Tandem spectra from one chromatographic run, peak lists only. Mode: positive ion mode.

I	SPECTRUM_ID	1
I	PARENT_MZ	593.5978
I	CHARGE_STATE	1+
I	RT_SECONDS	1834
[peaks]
- 284.3091 ... 999
- 310.3878 ... 225
- 481.4997 ... 48
- 505.3579 ... 39
- 510.5485 ... 31
- 517.5468 ... 40
- 519.4929 ... 45
- 533.3857 ... 85
- 535.4502 ... 48
- 561.4824 ... 38
- 575.6050 ... 301
- 576.5932 ... 49
- 585.2648 ... 157
//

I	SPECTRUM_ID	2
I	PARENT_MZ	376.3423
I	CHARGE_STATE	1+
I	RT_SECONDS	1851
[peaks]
- 151.0855 ... 16
- 191.2187 ... 11
- 265.2235 ... 12
- 293.3223 ... 23
- 299.2610 ... 15
- 313.3279 ... 21
- 316.1961 ... 17
- 331.2339 ... 15
- 341.2595 ... 37
- 348.3806 ... 13
- 358.3155 ... 289
- 359.2756 ... 161
- 360.3177 ... 14
- 376.3397 ... 999
//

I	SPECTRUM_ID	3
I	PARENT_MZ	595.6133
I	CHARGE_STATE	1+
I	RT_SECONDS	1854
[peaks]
- 298.3597 ... 999
- 535.5118 ... 53
- 537.4721 ... 56
- 577.5204 ... 109
- 578.5360 ... 40
//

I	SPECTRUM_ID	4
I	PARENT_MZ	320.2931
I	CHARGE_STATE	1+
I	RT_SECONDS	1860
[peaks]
- 111.0810 ... 157
- 123.1012 ... 136
- 138.1115 ... 141
- 194.2145 ... 168
- 195.1665 ... 212
- 222.1856 ... 277
- 235.1892 ... 151
- 239.2063 ... 200
- 260.1934 ... 188
- 265.2700 ... 131
- 285.1754 ... 430
- 301.3166 ... 724
- 302.3383 ... 999
- 303.2414 ... 850
//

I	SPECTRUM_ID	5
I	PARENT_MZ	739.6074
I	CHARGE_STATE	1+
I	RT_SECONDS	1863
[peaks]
- 455.3531 ... 268
- 608.7714 ... 106
- 609.6218 ... 107
- 619.6071 ... 102
- 641.6180 ... 110
- 665.5190 ... 118
- 679.5701 ... 162
- 681.6842 ... 136
- 703.6436 ... 763
- 704.6331 ... 102
- 721.6617 ... 999
- 722.5341 ... 111
- 728.7778 ... 127
- 739.6129 ... 937
//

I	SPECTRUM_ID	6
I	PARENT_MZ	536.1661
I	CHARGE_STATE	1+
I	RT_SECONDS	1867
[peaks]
- 149.0448 ... 535
- 167.0553 ... 165
- 221.0839 ... 101
- 223.0632 ... 106
- 225.0425 ... 45
- 239.0943 ... 69
- 281.0509 ... 571
- 299.0616 ... 999
- 326.9655 ... 49
- 341.0175 ... 68
- 344.9760 ... 241
- 359.0281 ... 154
- 415.0362 ... 375
//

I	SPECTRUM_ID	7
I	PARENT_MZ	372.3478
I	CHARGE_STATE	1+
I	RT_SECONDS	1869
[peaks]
- 106.0863 ... 495
- 116.0706 ... 74
- 296.3309 ... 138
- 300.3260 ... 47
- 311.2944 ... 999
- 326.3418 ... 38
- 354.3369 ... 159
- 372.3533 ... 609
//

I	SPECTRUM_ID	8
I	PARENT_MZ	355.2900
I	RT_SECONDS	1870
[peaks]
- 95.0855 ... 32
- 97.1009 ... 31
- 149.0596 ... 65
- 177.0905 ... 65
- 233.1534 ... 614
- 266.9986 ... 52
- 282.3158 ... 36
- 285.0095 ... 451
- 299.1640 ... 999
- 312.3260 ... 57
- 313.3300 ... 41
- 336.3264 ... 52
- 337.3284 ... 36
- 355.2921 ... 80
//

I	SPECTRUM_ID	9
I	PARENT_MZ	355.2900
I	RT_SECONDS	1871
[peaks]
- 113.0760 ... 75
- 130.9572 ... 232
- 233.1225 ... 238
- 243.1148 ... 620
- 267.0413 ... 123
- 281.2972 ... 53
- 282.3425 ... 61
- 295.2663 ... 77
- 299.1577 ... 589
- 313.3879 ... 56
- 336.3513 ... 84
- 337.2942 ... 354
- 338.3241 ... 80
- 355.2899 ... 999
//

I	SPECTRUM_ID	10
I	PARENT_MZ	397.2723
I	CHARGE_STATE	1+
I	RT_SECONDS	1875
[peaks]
- 109.1258 ... 110
- 123.1242 ... 101
- 193.2066 ... 82
- 267.2722 ... 80
- 309.2364 ... 86
- 323.2576 ... 200
- 337.4018 ... 305
- 338.3310 ... 169
- 339.3815 ... 96
- 341.3977 ... 170
- 351.3413 ... 109
- 361.3653 ... 134
- 379.3969 ... 999
- 380.4693 ... 100
//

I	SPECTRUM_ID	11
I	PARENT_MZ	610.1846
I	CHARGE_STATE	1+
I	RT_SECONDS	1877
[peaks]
- 149.0447 ... 447
- 167.0552 ... 140
- 221.0839 ... 502
- 239.0944 ... 320
- 266.9984 ... 122
- 281.0509 ... 266
- 285.0093 ... 953
- 299.0614 ... 474
- 340.3570 ... 94
- 344.9756 ... 139
- 355.0694 ... 999
- 400.9842 ... 228
- 415.0358 ... 96
- 418.9946 ... 171
//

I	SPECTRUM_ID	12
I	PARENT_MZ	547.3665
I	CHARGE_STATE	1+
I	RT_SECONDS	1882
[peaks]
- 417.3021 ... 70
- 459.1965 ... 107
- 471.4150 ... 52
- 473.4362 ... 63
- 487.4771 ... 182
- 488.4230 ... 66
- 489.4304 ... 197
- 491.4024 ... 48
- 503.4555 ... 43
- 511.4743 ... 74
- 515.5213 ... 189
- 528.5287 ... 209
- 529.4954 ... 999
- 530.4890 ... 374
//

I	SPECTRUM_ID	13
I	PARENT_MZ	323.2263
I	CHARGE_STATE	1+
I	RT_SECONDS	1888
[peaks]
- 95.1061 ... 56
- 111.1443 ... 64
- 151.1925 ... 62
- 211.1385 ... 62
- 225.2383 ... 88
- 263.2620 ... 101
- 265.2594 ... 103
- 267.2765 ... 89
- 277.3481 ... 117
- 281.2977 ... 81
- 287.3142 ... 107
- 304.2874 ... 57
- 305.2865 ... 999
- 306.2124 ... 174
//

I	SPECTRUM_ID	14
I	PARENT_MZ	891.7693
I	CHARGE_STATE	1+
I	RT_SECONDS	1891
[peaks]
- 323.2210 ... 44
- 535.3278 ... 41
- 606.9215 ... 148
- 607.5850 ... 999
- 608.3683 ... 67
- 706.7056 ... 51
- 779.6466 ... 42
- 804.7374 ... 119
- 805.5148 ... 65
- 831.8519 ... 50
- 833.6149 ... 56
- 856.7457 ... 45
- 873.6740 ... 357
- 874.6047 ... 115
//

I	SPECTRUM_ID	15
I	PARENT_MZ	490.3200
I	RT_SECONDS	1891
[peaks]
- 222.9761 ... 42
- 223.9776 ... 212
- 321.1242 ... 158
- 322.1284 ... 204
- 377.1875 ... 361
- 378.1906 ... 999
- 433.2505 ... 69
- 434.2533 ... 333
- 488.2218 ... 61
- 490.3134 ... 115
//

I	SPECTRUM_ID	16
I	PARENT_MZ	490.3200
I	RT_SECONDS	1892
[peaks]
- 377.1835 ... 31
- 378.2173 ... 71
- 433.3062 ... 260
- 434.2748 ... 999
- 472.4725 ... 56
- 473.3986 ... 184
//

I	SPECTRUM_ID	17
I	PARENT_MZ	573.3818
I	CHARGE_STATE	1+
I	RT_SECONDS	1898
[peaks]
- 435.4641 ... 135
- 461.4233 ... 71
- 497.3564 ... 88
- 511.5473 ... 74
- 513.5033 ... 156
- 514.5038 ... 76
- 515.4831 ... 123
- 517.4047 ... 75
- 537.5012 ... 77
- 538.5176 ... 66
- 541.4130 ... 80
- 554.6149 ... 312
- 555.5188 ... 999
- 556.5439 ... 299
//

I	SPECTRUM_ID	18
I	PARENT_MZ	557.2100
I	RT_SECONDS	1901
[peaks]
- 183.1373 ... 74
- 340.0537 ... 109
- 538.4584 ... 100
- 540.0460 ... 999
//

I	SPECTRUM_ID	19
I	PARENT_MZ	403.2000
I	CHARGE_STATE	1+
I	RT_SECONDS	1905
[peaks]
- 329.2506 ... 45
- 347.1394 ... 999
- 347.7593 ... 34
- 366.3862 ... 47
- 384.4022 ... 106
- 385.3101 ... 167
//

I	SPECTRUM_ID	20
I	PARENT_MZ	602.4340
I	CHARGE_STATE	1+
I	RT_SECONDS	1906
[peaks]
- 318.2251 ... 116
- 476.4288 ... 131
- 515.4394 ... 999
- 542.2579 ... 113
- 543.2930 ... 76
- 544.5055 ... 194
- 545.3290 ... 63
- 556.5644 ... 74
- 566.4078 ... 98
- 567.4057 ... 148
- 583.6289 ... 214
- 584.5469 ... 992
- 585.5544 ... 582
- 593.5171 ... 84
//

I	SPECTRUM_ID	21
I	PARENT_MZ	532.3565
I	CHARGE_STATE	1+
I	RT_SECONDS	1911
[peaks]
- 420.4528 ... 141
- 462.5336 ... 76
- 472.4955 ... 264
- 473.4123 ... 145
- 474.4747 ... 226
- 475.4998 ... 263
- 476.3152 ... 823
- 496.7505 ... 174
- 497.4518 ... 182
- 500.5171 ... 82
- 504.5500 ... 66
- 513.5685 ... 255
- 514.5082 ... 999
- 515.4120 ... 721
//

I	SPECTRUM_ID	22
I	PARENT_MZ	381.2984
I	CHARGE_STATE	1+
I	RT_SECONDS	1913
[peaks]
- 123.1404 ... 42
- 179.1880 ... 42
- 251.2787 ... 44
- 321.2438 ... 121
- 323.3351 ... 84
- 325.3572 ... 55
- 334.3620 ... 59
- 335.3652 ... 95
- 337.3589 ... 50
- 345.3861 ... 148
- 349.3743 ... 59
- 353.3506 ... 46
- 363.3507 ... 999
- 364.4169 ... 89
//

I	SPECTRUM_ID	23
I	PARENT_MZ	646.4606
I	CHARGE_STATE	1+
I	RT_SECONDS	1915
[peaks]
- 377.3832 ... 91
- 496.3652 ... 116
- 503.3200 ... 98
- 534.5198 ... 210
- 559.5037 ... 94
- 561.2513 ... 82
- 586.5648 ... 257
- 588.5565 ... 216
- 590.4271 ... 101
- 610.7523 ... 100
- 611.4647 ... 142
- 614.5425 ... 154
- 628.5521 ... 999
- 629.5739 ... 931
//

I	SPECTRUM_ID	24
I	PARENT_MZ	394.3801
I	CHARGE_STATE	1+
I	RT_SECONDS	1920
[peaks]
- 123.1208 ... 38
- 151.1295 ... 43
- 281.3471 ... 41
- 282.3285 ... 67
- 307.2603 ... 61
- 310.2981 ... 54
- 334.3829 ... 77
- 335.3759 ... 105
- 338.4046 ... 41
- 349.3889 ... 37
- 350.3897 ... 43
- 366.4500 ... 43
- 376.3974 ... 999
- 377.2820 ... 424
//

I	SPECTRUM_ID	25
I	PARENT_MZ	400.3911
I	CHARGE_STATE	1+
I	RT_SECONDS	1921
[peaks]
- 256.1806 ... 171
- 299.1898 ... 166
- 300.2728 ... 218
- 311.3372 ... 305
- 337.2655 ... 93
- 340.3451 ... 98
- 341.2408 ... 264
- 342.2595 ... 999
- 343.2276 ... 98
- 354.4143 ... 103
- 364.3692 ... 100
- 365.3467 ... 126
- 382.3679 ... 904
- 383.2988 ... 726
//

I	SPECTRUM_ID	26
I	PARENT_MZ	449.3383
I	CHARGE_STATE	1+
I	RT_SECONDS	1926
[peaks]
- 123.1348 ... 39
- 279.3403 ... 36
- 361.4347 ... 72
- 364.4413 ... 92
- 373.3716 ... 37
- 375.3663 ... 87
- 391.3502 ... 199
- 393.4165 ... 54
- 407.3398 ... 40
- 419.5094 ... 34
- 421.4062 ... 45
- 431.4563 ... 999
- 432.2990 ... 120
- 433.1646 ... 106
//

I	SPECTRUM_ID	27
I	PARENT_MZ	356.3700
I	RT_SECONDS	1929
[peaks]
- 90.0770 ... 31
- 100.1367 ... 50
- 267.0454 ... 32
- 268.1801 ... 55
- 295.3700 ... 230
- 321.2794 ... 34
- 326.3949 ... 48
- 338.4157 ... 999
- 339.3462 ... 374
//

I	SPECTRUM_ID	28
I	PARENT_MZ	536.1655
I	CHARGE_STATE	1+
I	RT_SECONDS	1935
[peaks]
- 104.1071 ... 88
- 149.0448 ... 619
- 167.0553 ... 196
- 221.0840 ... 116
- 223.0634 ... 82
- 225.0427 ... 89
- 239.0946 ... 69
- 281.0510 ... 587
- 299.0616 ... 999
- 326.9652 ... 72
- 341.0173 ... 77
- 344.9761 ... 340
- 359.0283 ... 124
- 415.0363 ... 139
//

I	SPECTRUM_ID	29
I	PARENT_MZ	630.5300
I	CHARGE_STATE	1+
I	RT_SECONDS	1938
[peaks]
- 475.4592 ... 83
- 476.4765 ... 116
- 518.4649 ... 999
- 519.5122 ... 186
- 612.5059 ... 36
//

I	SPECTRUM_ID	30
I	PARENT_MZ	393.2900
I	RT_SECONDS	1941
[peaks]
- 113.1302 ... 313
- 114.0917 ... 216
- 149.0139 ... 523
- 150.0103 ... 595
- 151.0384 ... 394
- 168.0920 ... 154
- 262.2825 ... 195
- 263.1586 ... 179
- 279.2285 ... 192
- 280.1865 ... 745
- 281.1727 ... 999
- 335.3838 ... 607
- 351.4100 ... 170
- 375.3868 ... 896
//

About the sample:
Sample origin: Homo sapiens
MS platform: LTQ Orbitrap Velos
Study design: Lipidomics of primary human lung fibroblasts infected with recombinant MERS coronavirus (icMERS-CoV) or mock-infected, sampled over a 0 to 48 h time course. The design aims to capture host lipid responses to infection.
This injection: treatment: mock infection (control); time: 36 h; material: primary lung fibroblasts; method: lipidomics LC-MS/MS, HSST3 column, positive mode
Title: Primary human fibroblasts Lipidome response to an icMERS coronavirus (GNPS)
